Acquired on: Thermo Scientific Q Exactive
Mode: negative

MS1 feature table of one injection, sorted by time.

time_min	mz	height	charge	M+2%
4.04	327.077	1.6e5	-	-
4.04	97.965	1.4e5	-	-
4.04	295.228	1.3e5	-	-
4.04	248.033	1.0e5	-	-
4.04	201.103	1.0e5	-	-
4.04	150.056	8.1e4	-	-
4.04	131.071	7.7e4	-	-
4.04	144.035	6.2e4	-	-
4.04	212.129	6.0e4	-	-
4.04	189.067	5.4e4	-	-
4.04	254.070	5.3e4	-	-
4.04	117.046	5.0e4	-	-
4.04	319.241	4.8e4	-	-
4.04	99.962	4.6e4	-	-
4.04	293.212	4.3e4	-	-
4.04	202.072	4.3e4	-	-
4.06	146.061	3.3e5	-	-
4.06	136.040	2.3e5	-	-
4.06	254.023	2.1e5	-	-
4.06	149.061	1.5e5	-	-
4.06	299.260	1.4e5	-	-
4.06	165.019	1.3e5	-	-
4.06	131.038	1.1e5	-	-
4.06	241.181	6.2e4	-	-
4.06	227.166	5.5e4	-	-
4.06	255.197	5.1e4	-	-
4.09	214.072	4.2e5	-	-
4.09	195.089	3.3e5	-	-
4.09	250.049	2.9e5	-	-
4.09	116.051	2.7e5	-	-
4.09	313.095	2.6e5	-	-
4.09	255.055	2.2e5	-	-
4.09	162.020	2.2e5	-	-
4.09	196.062	1.9e5	-	-
4.09	93.035	1.8e5	-	-
4.09	188.035	1.7e5	-	-
4.09	271.228	1.6e5	-	-
4.09	409.093	1.5e5	-	-
4.09	217.042	1.4e5	-	-
4.09	158.127	1.4e5	-	-
4.09	165.056	1.3e5	-	-
4.09	233.003	1.1e5	-	-
4.09	184.062	9.4e4	-	-
4.09	231.066	8.3e4	-	-
4.09	218.094	8.1e4	-	-
4.09	199.134	7.5e4	-	-
4.09	155.083	7.4e4	-	-
4.09	213.150	7.3e4	-	-
4.09	185.118	7.1e4	-	-
4.09	243.028	6.5e4	-	-
4.09	187.055	6.3e4	-	-
4.09	311.223	5.9e4	-	-
4.09	257.052	5.7e4	-	-
4.09	279.161	4.7e4	-	-
4.09	187.134	4.6e4	-	-
4.09	92.051	4.5e4	-	-
4.09	264.088	4.0e4	-	-
4.11	766.540	4.0e5	1	11
4.11	329.483	3.8e5	-	-
4.11	301.983	3.6e5	-	-
4.11	328.485	3.2e5	-	-
4.11	125.946	3.2e5	-	-
4.11	123.949	3.2e5	-	-
4.11	303.980	3.2e5	-	-
4.11	247.120	3.1e5	-	-
4.11	330.482	3.0e5	-	-
4.11	250.977	2.8e5	-	-
4.11	462.990	2.8e5	1	66
4.11	219.078	2.7e5	-	-
4.11	199.970	2.7e5	-	-
4.11	246.983	2.5e5	-	-
4.11	356.983	2.3e5	-	-
4.11	165.078	2.0e5	-	-
4.11	762.509	2.0e5	1	24
4.11	355.985	1.9e5	-	-
4.11	354.986	1.9e5	-	-
4.11	106.923	1.9e5	-	-
4.11	108.920	1.8e5	-	-
4.11	283.097	1.8e5	-	-
4.11	460.993	1.8e5	1	-
4.11	327.486	1.8e5	-	-
4.11	738.509	1.7e5	1	-
4.11	331.480	1.7e5	-	-
4.11	299.986	1.7e5	-	-
4.11	154.051	1.6e5	-	-
4.11	124.040	1.6e5	-	-
4.11	156.030	1.5e5	-	-
4.11	305.977	1.1e5	-	-
4.11	127.943	1.1e5	-	-
4.11	263.115	1.1e5	-	-
4.11	91.967	1.1e5	-	-
4.11	409.987	1.0e5	-	-
4.11	358.981	9.6e4	-	-
4.11	357.982	9.5e4	-	-
4.11	407.990	9.4e4	-	-
4.11	299.092	9.4e4	-	-
4.11	279.099	9.2e4	-	-
4.11	128.072	9.0e4	-	-
4.11	140.035	9.0e4	-	-
4.11	515.993	8.8e4	-	-
4.11	252.974	8.5e4	-	-
4.11	267.091	8.2e4	-	-
4.11	324.136	8.1e4	-	-
4.11	466.984	8.1e4	-	-
4.11	183.041	8.0e4	-	-
4.11	137.083	7.5e4	-	-
4.11	332.479	7.5e4	-	-
4.11	517.990	7.4e4	-	-
4.11	170.046	7.4e4	-	-
4.11	181.073	6.8e4	-	-
4.11	373.116	6.7e4	-	-
4.11	351.218	6.5e4	-	-
4.11	116.080	5.2e4	-	-
4.11	513.995	4.7e4	-	-
4.11	411.984	4.4e4	-	-
4.11	333.111	3.9e4	-	-
4.11	285.207	3.8e4	-	-
4.11	168.057	3.8e4	-	-
4.11	110.025	3.7e4	-	-
4.14	844.564	2.8e5	1	29
4.14	816.532	2.6e5	1	33
4.14	71.014	1.8e5	-	-
4.14	868.608	1.6e5	1	-
4.14	840.533	1.5e5	-	-
4.14	790.540	1.1e5	-	-
4.14	864.576	8.4e4	1	-
4.14	868.564	8.0e4	-	-
4.14	742.540	5.4e4	-	-
4.14	714.509	4.9e4	-	-
4.16	840.577	1.4e5	1	-
4.16	342.080	1.0e5	-	-
4.16	169.007	9.5e4	-	-
4.18	792.532	1.5e5	1	27
4.18	820.563	8.2e4	1	36
4.18	193.108	6.7e4	-	-
4.18	844.608	5.9e4	-	-
4.18	96.977	4.9e4	-	-
4.18	154.947	3.9e4	-	-
4.18	119.035	3.9e4	-	-
4.21	106.041	4.0e5	1	-
4.21	208.935	3.1e5	-	-
4.21	187.051	1.7e5	-	-
4.21	135.895	1.1e5	-	-
4.21	816.576	9.8e4	1	-
4.21	97.965	5.1e4	-	-
4.21	131.091	4.3e4	-	-
4.21	166.984	4.1e4	-	-
4.21	130.060	4.1e4	-	-
4.21	156.991	3.7e4	-	-
4.24	136.892	3.0e5	-	-
4.24	76.970	1.6e5	-	-
4.24	312.909	9.9e4	1	42
4.24	86.025	8.7e4	-	-
4.24	95.980	6.6e4	-	-
4.24	174.964	6.0e4	-	-
4.24	250.982	5.2e4	-	-
4.24	172.958	4.6e4	-	-
4.24	99.009	3.8e4	-	-
4.26	258.921	2.0e5	-	-
4.26	116.004	1.7e5	-	-
4.26	210.932	1.2e5	-	-
4.26	118.001	1.1e5	-	-
4.26	222.010	1.1e5	-	-
4.26	276.978	9.1e4	-	-
4.26	119.947	7.9e4	-	-
4.26	152.884	5.7e4	-	-
4.26	137.892	4.3e4	-	-
4.26	92.899	4.1e4	-	-
4.28	330.919	3.6e5	1	36
4.28	181.062	2.3e5	-	-
4.28	276.932	1.1e5	-	-
4.28	252.942	9.4e4	-	-
4.28	171.004	9.0e4	-	-
4.28	198.935	8.1e4	-	-
4.28	329.923	7.9e4	-	-
4.28	150.887	6.7e4	-	-
4.28	175.001	5.6e4	-	-
4.28	257.925	5.6e4	-	-
4.28	202.929	5.4e4	-	-
4.28	132.900	5.1e4	-	-
4.28	236.033	4.0e4	-	-
4.28	100.946	3.9e4	-	-
4.28	96.009	3.8e4	-	-
4.28	278.975	3.7e4	-	-
4.28	300.968	3.7e4	-	-
4.31	98.967	2.3e5	-	-
4.31	173.004	1.7e5	-	-
4.31	224.008	1.3e5	-	-
4.31	226.005	6.2e4	-	-
4.31	132.954	5.2e4	-	-
4.31	254.939	4.7e4	-	-
4.31	183.999	4.5e4	-	-
4.31	220.971	4.2e4	-	-
4.33	78.986	4.1e4	-	-
4.36	252.055	9.2e4	-	-
4.38	179.038	1.9e5	-	-
4.38	531.124	1.3e5	1	96
4.38	442.144	1.1e5	1	32
4.38	406.428	6.8e4	1	-
4.38	586.124	6.4e4	-	-
4.38	405.904	6.0e4	-	-
4.38	156.001	5.4e4	-	-
4.38	478.121	5.3e4	-	-
4.38	535.118	4.1e4	-	-
4.38	378.137	3.8e4	-	-
4.38	584.127	3.7e4	-	-
4.41	172.088	1.6e5	-	-
4.41	216.078	1.2e5	1	-
4.53	219.176	3.0e5	-	-
4.53	124.052	2.0e5	-	-
4.55	237.003	3.9e4	-	-
4.60	205.062	3.7e5	1	-
4.60	187.051	1.0e5	-	-
4.60	241.039	6.3e4	-	-
4.70	148.040	3.3e5	1	-
4.73	109.041	1.8e5	-	-
4.73	118.970	3.9e4	-	-
4.82	220.179	4.9e4	-	-
4.85	158.046	2.2e5	-	-
4.90	335.125	1.5e5	1	-
4.90	184.062	8.2e4	-	-
4.90	305.115	4.5e4	-	-
4.95	371.102	8.7e4	-	-
5.12	514.284	4.5e4	-	-
5.26	759.500	3.8e4	1	-
5.29	885.550	1.2e5	-	-
5.46	756.505	4.9e4	-	-
5.46	463.488	4.2e4	-	-
5.46	787.998	3.7e4	-	-
5.51	886.554	4.8e4	-	-
5.51	140.923	4.1e4	-	-
5.53	764.007	4.1e4	-	-
5.53	804.001	3.7e4	-	-
5.56	301.108	7.9e4	-	-
5.56	70.927	4.3e4	-	-
5.60	440.482	3.9e4	-	-
5.68	355.485	3.9e4	-	-
5.70	335.125	1.5e5	-	-
5.70	696.331	5.0e4	-	-
5.70	333.110	4.6e4	-	-
5.70	759.500	4.2e4	-	-
5.73	371.102	7.8e4	-	-
5.73	942.680	3.9e4	-	-
5.75	627.991	4.2e4	-	-
5.75	819.673	3.9e4	-	-
5.80	978.016	3.8e4	-	-
5.82	948.006	5.5e4	-	-
5.85	837.673	4.0e4	-	-
5.87	141.029	6.5e4	-	-
5.87	620.003	6.2e4	-	-
5.87	755.506	4.6e4	-	-
5.90	702.503	4.9e4	-	-
5.92	106.041	3.2e5	-	-
5.92	916.512	4.5e4	-	-
5.94	819.006	5.3e4	-	-
5.94	494.484	4.7e4	-	-
5.97	499.988	4.9e4	-	-
5.99	730.668	7.7e4	-	-
5.99	676.001	5.0e4	-	-
6.02	729.005	5.1e4	-	-
6.02	928.341	4.7e4	-	-
6.04	677.998	4.8e4	-	-
6.07	600.490	7.3e4	-	-
6.07	837.674	5.1e4	-	-
6.07	649.499	4.5e4	-	-
6.07	198.970	4.0e4	-	-
6.07	585.998	3.8e4	-	-
6.11	978.682	6.1e4	-	-
6.11	981.343	5.9e4	-	-
6.11	919.507	5.6e4	-	-
6.11	748.336	4.9e4	-	-
6.11	679.662	4.0e4	-	-
6.14	639.002	5.5e4	-	-
6.14	918.509	4.9e4	-	-
6.16	657.335	7.3e4	-	-
6.16	947.008	6.9e4	-	-
6.16	607.660	5.4e4	-	-
6.16	835.511	4.7e4	-	-
6.16	467.982	4.5e4	-	-
6.19	248.080	6.3e4	-	-
6.19	871.345	6.2e4	-	-
6.19	282.252	4.3e4	-	-
6.19	379.491	4.2e4	-	-
6.19	622.664	3.9e4	-	-
6.21	675.668	8.6e4	-	-
6.21	818.341	5.0e4	-	-
6.21	205.039	4.2e4	-	-
6.21	624.662	4.1e4	-	-
6.21	192.067	3.9e4	-	-
6.23	733.996	5.2e4	-	-
6.23	758.502	5.0e4	-	-
6.23	520.985	4.3e4	-	-
6.26	499.323	6.3e4	-	-
6.26	819.672	6.2e4	-	-
6.26	121.053	5.3e4	-	-
6.26	733.331	5.0e4	-	-
6.26	421.227	4.0e4	-	-
6.26	149.997	3.8e4	-	-
6.31	227.087	6.8e4	-	-
6.31	254.971	3.9e4	-	-
6.33	696.332	8.4e4	-	-
6.33	70.927	7.2e4	-	-
6.33	749.001	4.8e4	-	-
6.35	463.655	1.1e5	-	-
6.38	108.046	1.4e5	-	-
6.38	748.336	5.9e4	-	-
6.38	589.992	5.6e4	-	-
6.38	756.505	5.2e4	-	-
6.38	424.992	4.7e4	-	-
6.38	183.999	4.3e4	-	-
6.38	511.999	3.9e4	-	-
6.40	122.061	4.2e5	-	-
6.40	106.041	3.0e5	-	-
6.40	393.278	1.1e5	-	-
6.40	161.047	9.6e4	-	-
6.40	167.998	8.3e4	-	-
6.40	140.923	7.5e4	-	-
6.40	142.919	7.2e4	-	-
6.40	357.482	5.7e4	-	-
6.40	566.999	5.6e4	-	-
6.40	677.998	5.4e4	-	-
6.40	918.009	5.3e4	-	-
6.40	679.662	5.1e4	-	-
6.42	183.061	2.7e5	-	-
6.42	661.329	1.0e5	-	-
6.42	946.674	5.7e4	3	-
6.45	323.011	5.4e4	-	-
6.47	74.024	1.1e5	-	-
6.47	603.666	5.5e4	-	-
6.50	168.136	8.8e4	-	-
6.50	219.141	5.6e4	-	-
6.50	728.671	5.4e4	-	-
6.50	249.977	4.0e4	-	-
6.50	590.657	4.0e4	-	-
6.52	838.340	6.5e4	-	-
6.52	287.035	3.8e4	-	-
6.54	372.304	7.7e4	-	-
6.54	919.508	7.6e4	-	-
6.54	430.317	7.5e4	-	-
6.54	502.319	6.4e4	-	-
6.54	732.665	5.9e4	-	-
6.54	890.010	5.6e4	-	-
6.54	942.680	5.4e4	-	-
6.54	759.500	5.0e4	-	-
6.57	220.031	1.7e5	-	-
6.57	293.176	1.6e5	-	-
6.57	731.002	1.0e5	-	-
6.57	215.071	1.0e5	-	-
6.57	483.320	9.9e4	-	-
6.57	179.094	7.1e4	-	-
6.57	585.998	6.1e4	-	-
6.57	841.335	5.7e4	-	-
6.57	218.934	5.6e4	-	-
6.57	355.485	5.4e4	-	-
6.57	494.484	5.1e4	-	-
6.57	329.153	4.3e4	-	-
6.59	593.501	7.0e4	-	-
6.59	839.505	6.4e4	-	-
6.62	165.078	3.3e5	-	-
6.62	137.083	1.2e5	-	-
6.62	89.043	6.1e4	-	-
6.62	924.347	4.5e4	-	-
6.62	89.942	4.5e4	-	-
6.62	122.025	4.3e4	-	-
6.64	221.041	7.6e4	-	-
6.64	835.510	7.1e4	-	-
6.64	661.995	6.2e4	-	-
6.64	624.662	5.5e4	-	-
6.64	349.996	3.7e4	-	-
6.66	870.678	6.7e4	-	-
6.66	221.053	4.1e4	-	-
6.69	916.511	7.0e4	-	-
6.69	442.659	6.0e4	-	-
6.69	132.954	4.5e4	-	-
6.73	639.667	1.2e5	-	-
6.73	747.671	4.3e4	-	-
6.76	390.987	6.3e4	-	-
6.76	187.039	5.4e4	-	-
6.76	821.668	5.1e4	-	-
6.76	836.340	4.8e4	-	-
6.76	367.244	4.2e4	-	-
6.78	943.514	6.0e4	-	-
6.78	234.981	4.9e4	-	-
6.78	185.155	3.8e4	-	-
6.81	643.661	1.0e5	-	-
6.81	918.009	6.8e4	-	-
6.81	251.115	6.7e4	-	-
6.81	180.947	5.8e4	-	-
6.81	179.035	5.5e4	-	-
6.83	766.670	1.6e5	-	-
6.83	837.507	1.1e5	-	-
6.83	781.675	9.8e4	-	-
6.83	623.331	9.3e4	-	-
6.83	519.321	9.3e4	-	-
6.83	980.678	9.1e4	-	-
6.83	365.247	7.9e4	-	-
6.83	891.009	6.0e4	-	-
6.83	620.003	5.2e4	-	-
6.83	236.045	4.4e4	-	-
6.85	408.655	1.3e5	-	-
